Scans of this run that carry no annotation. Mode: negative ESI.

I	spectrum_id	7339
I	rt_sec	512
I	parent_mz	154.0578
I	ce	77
#MZ  abundance
47.9995  999
87.3007  125
120.5761  120
73.9496  116
END

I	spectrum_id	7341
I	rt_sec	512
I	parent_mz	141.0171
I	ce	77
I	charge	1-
#MZ  abundance
59.0139  999
END

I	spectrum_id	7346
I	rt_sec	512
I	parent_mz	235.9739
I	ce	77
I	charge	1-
#MZ  abundance
59.0139  999
79.0562  112
132.2592  105
228.2371  99
END

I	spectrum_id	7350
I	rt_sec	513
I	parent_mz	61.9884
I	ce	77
#MZ  abundance
61.9885  999
45.9935  65
END

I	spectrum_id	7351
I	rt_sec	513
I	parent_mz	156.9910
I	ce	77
#MZ  abundance
59.0139  999
64.9646  11
53.5970  10
END

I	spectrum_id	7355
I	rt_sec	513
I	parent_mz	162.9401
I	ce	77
#MZ  abundance
61.9884  999
63.9768  112
44.3992  107
41.7497  107
101.0718  102
END

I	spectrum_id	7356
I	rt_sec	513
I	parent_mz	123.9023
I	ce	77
#MZ  abundance
123.9022  999
42.1620  78
90.8057  74
109.1610  73
72.3862  68
END

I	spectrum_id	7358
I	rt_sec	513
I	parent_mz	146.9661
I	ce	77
#MZ  abundance
61.9884  999
45.9936  40
146.9655  11
END

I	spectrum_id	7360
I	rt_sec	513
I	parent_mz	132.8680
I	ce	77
#MZ  abundance
132.8681  999
60.3301  29
END

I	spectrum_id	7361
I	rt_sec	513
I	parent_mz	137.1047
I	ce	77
#MZ  abundance
137.1047  999
48.9462  57
133.0417  53
END

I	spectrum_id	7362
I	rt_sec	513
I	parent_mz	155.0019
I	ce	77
#MZ  abundance
93.0305  999
113.8577  979
46.9366  866
95.1275  817
END

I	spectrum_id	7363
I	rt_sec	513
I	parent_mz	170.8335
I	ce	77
#MZ  abundance
170.8339  999
86.8829  266
54.3292  239
47.4829  227
END

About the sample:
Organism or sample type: Escherichia coli
MS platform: Thermo Orbitrap Exploris 240
Dose: 4x MIC
Time: 0 h
Strain: clinical isolate
Material: bacterial cell pellet
Title: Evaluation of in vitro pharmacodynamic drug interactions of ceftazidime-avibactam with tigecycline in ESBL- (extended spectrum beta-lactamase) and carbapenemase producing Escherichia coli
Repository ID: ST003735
